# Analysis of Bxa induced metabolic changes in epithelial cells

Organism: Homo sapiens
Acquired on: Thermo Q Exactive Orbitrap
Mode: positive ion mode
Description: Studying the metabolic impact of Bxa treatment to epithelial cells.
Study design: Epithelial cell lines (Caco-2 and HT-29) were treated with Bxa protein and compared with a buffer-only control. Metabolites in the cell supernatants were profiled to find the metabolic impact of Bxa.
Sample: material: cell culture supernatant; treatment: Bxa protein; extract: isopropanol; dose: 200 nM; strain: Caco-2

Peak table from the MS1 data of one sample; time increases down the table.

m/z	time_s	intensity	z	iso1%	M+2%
288.054	485	7.4e4	-	-	-
399.084	485	6.2e4	1	12	-
442.090	485	4.0e4	-	-	-
304.028	485	3.5e4	-	-	-
429.095	485	2.8e4	-	-	-
553.120	485	2.8e4	-	-	-
621.107	485	2.1e4	-	-	-
400.068	485	1.9e4	-	-	-
415.058	485	1.8e4	-	-	-
456.106	486	1.9e5	1	11	-
222.108	486	5.5e4	-	-	-
472.080	486	5.4e4	-	-	-
524.093	486	4.5e4	-	-	-
327.015	486	3.6e4	-	-	-
302.070	486	3.0e4	-	-	-
370.058	486	2.2e4	-	-	-
413.064	486	1.9e4	-	-	-
427.079	486	9.9e4	-	-	-
151.048	486	6.8e4	-	-	-
222.988	486	5.2e4	-	-	-
123.080	486	4.9e4	-	-	-
443.053	486	4.8e4	-	-	-
513.127	486	4.8e4	-	-	-
470.121	486	4.5e4	-	-	-
500.132	486	4.4e4	-	-	-
259.028	486	4.4e4	-	-	-
180.087	486	4.1e4	-	-	-
595.130	486	4.0e4	-	-	-
624.157	486	4.0e4	-	-	-
345.076	486	3.6e4	-	-	-
219.098	486	2.2e4	-	-	-
332.081	486	1.9e4	-	-	-
495.067	486	1.8e4	-	-	-
611.104	486	1.8e4	-	-	-
520.135	486	2.8e4	-	-	-
612.148	486	2.4e4	-	-	-
528.122	486	2.2e4	-	-	-
445.289	486	2.1e4	2	54	-
604.161	486	1.9e4	-	-	-
443.117	487	1.8e5	2	27	-
